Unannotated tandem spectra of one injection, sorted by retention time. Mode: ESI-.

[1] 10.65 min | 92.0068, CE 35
59.8923 100
71.7296 100
58.7794 97
71.1772 96
55.9857 95
52.7302 91

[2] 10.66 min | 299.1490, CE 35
299.1461 100
185.0077 58
184.0153 12
186.0156 11
183.0120 10
185.0166 10
267.7010 4
54.0154 4
273.7485 4
98.9390 4
119.1057 3

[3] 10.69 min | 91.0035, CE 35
86.6108 100
58.3861 100
59.4178 82
58.3756 74
63.4112 74

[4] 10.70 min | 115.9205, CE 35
99.9256 100
115.9205 73
79.0280 6
74.0713 6
87.0411 6

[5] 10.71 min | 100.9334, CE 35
71.8107 100
73.0363 93

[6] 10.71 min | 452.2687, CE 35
254.2205 100
255.2225 83
253.2173 74
452.2690 51
78.9586 16
196.0377 14
140.0114 8
152.9955 8
198.0424 7
390.9689 5
197.0417 5
233.8958 5
125.8395 4

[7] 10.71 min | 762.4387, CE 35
311.1685 100
183.0117 3
312.1723 2
253.2172 2
254.2207 2
227.2008 1
282.2515 1

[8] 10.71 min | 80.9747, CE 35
57.3121 100
58.8252 93

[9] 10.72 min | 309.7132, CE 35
96.9598 100
204.9894 18
79.9568 9
183.0119 5
122.9751 4
205.9928 3
224.9954 3
149.9861 3
220.8666 2
150.0152 2
149.9771 2
245.2434 2

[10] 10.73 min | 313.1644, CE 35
313.1655 100
185.0078 51
184.0151 13
183.0119 10
186.0159 8
185.0166 8
172.0000 2
186.0246 1
119.0500 1
199.0236 1
200.0310 1
81.9528 1
241.0703 1
227.0546 1

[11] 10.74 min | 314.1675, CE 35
314.1666 100
185.0078 32
186.0103 19
185.0167 6
184.0152 3
187.0189 3
183.0115 2
199.0235 1
81.9528 1
97.0500 1
289.1973 1
66.0300 1
120.0530 1
174.8187 1

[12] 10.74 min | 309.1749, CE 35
309.1735 100
96.9598 64
204.9891 18
224.9957 7
79.9568 6
122.9751 3
61.9879 2
183.0114 2
90.9235 2
205.9925 1
239.1628 1
251.9789 1
78.8787 1
106.0632 1

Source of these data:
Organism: Vibrio cholerae
Acquired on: Thermo Fusion Orbitrap
This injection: method: rp neg; material: bacterial cells; strain: N16961 background
Dataset: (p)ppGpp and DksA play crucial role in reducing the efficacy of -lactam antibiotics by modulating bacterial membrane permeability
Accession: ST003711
